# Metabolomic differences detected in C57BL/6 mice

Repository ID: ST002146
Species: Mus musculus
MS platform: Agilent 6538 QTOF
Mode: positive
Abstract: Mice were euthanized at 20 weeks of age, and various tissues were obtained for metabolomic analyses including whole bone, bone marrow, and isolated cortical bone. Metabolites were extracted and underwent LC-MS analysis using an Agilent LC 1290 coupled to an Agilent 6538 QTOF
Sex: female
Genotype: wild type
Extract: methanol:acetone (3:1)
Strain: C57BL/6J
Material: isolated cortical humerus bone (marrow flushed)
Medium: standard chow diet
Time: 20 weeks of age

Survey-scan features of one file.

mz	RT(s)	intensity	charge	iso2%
789.911	247	5.0e3	-	-
435.984	247	4.9e3	-	-
398.027	247	4.3e3	-	-
604.959	247	4.0e3	-	-
333.950	247	4.0e3	-	-
684.904	247	3.5e3	-	-
465.965	247	3.2e3	-	-
539.900	247	3.0e3	-	-
569.857	247	2.6e3	-	-
819.387	247	2.6e3	-	-
464.840	247	2.5e3	-	-
716.851	247	2.4e3	-	-
128.014	247	2.3e3	-	-
831.899	247	2.3e3	-	-
582.974	247	2.3e3	-	-
849.864	247	2.2e3	-	-
613.836	247	2.2e3	-	-
996.855	247	2.2e3	-	-
938.898	247	2.1e3	-	-
429.041	247	2.0e3	-	-
1012.831	247	1.7e3	-	-
963.784	247	1.7e3	-	-
891.845	247	1.6e3	-	-
391.016	247	1.5e3	-	-
907.819	247	1.5e3	-	-
334.949	248	8.4e3	-	-
680.433	248	3.5e3	-	-
396.966	248	3.3e3	-	-
628.938	248	3.2e3	-	-
376.930	248	3.0e3	-	-
741.322	248	2.8e3	-	-
547.930	248	2.7e3	-	-
406.993	248	2.7e3	-	-
702.868	248	2.6e3	-	-
621.867	248	2.5e3	-	-
310.218	248	2.2e3	-	-
458.898	248	2.2e3	-	-
694.925	248	2.0e3	-	-
542.854	248	1.9e3	-	-
594.865	248	1.7e3	-	-
677.859	248	1.7e3	-	-
424.851	248	1.7e3	-	-
648.972	248	1.5e3	-	-
602.814	248	1.4e3	-	-
910.787	248	1.4e3	-	-
926.771	248	1.4e3	-	-
683.903	248	1.3e3	-	-
632.362	250	6.2e3	2	-
384.967	250	4.4e3	-	-
111.088	250	4.0e3	-	-
673.881	250	2.6e3	-	-
652.406	250	2.5e3	-	-
1254.747	250	1.8e3	-	-
1026.810	250	1.6e3	-	-
134.093	251	1.0e4	-	-
311.898	251	4.7e3	-	-
632.370	251	4.6e3	2	-
109.081	251	2.7e3	-	-
1257.719	251	2.2e3	1	-
217.103	251	1.8e3	-	-
542.862	251	1.7e3	-	-
526.880	251	1.6e3	-	-
697.356	252	2.3e3	-	-
329.870	252	2.3e3	-	-
259.887	252	2.2e3	-	-
295.930	252	2.1e3	-	-
468.920	252	2.0e3	-	-
209.983	252	1.5e3	-	-
713.326	254	7.1e3	-	-
630.378	254	6.5e3	2	-
327.877	254	5.2e3	-	-
104.958	254	3.8e3	-	-
313.898	254	2.3e3	-	-
248.866	255	4.2e3	-	-
163.125	255	3.2e3	-	-
635.891	257	3.5e3	2	-
139.910	257	3.2e3	-	-
672.356	257	2.3e3	-	-
250.862	257	2.2e3	-	-
724.928	257	2.2e3	-	-
1253.737	257	1.9e3	-	-
202.175	257	1.4e3	-	-
178.154	257	1.3e3	-	-
111.091	258	3.3e3	-	-
226.948	258	2.8e3	-	-
531.833	258	2.8e3	-	-
667.810	258	1.8e3	-	-
144.977	258	1.5e3	-	-
746.824	258	1.5e3	-	-
953.768	258	1.4e3	-	-
940.753	258	1.4e3	-	-
716.441	258	1.4e3	-	-
685.778	258	1.4e3	-	-
1008.746	258	1.3e3	-	-
160.132	259	9.5e3	-	-
699.884	259	3.2e3	-	-
149.110	259	1.9e3	-	-
208.152	259	1.9e3	-	-
678.828	259	1.9e3	-	-
984.726	259	1.7e3	-	-
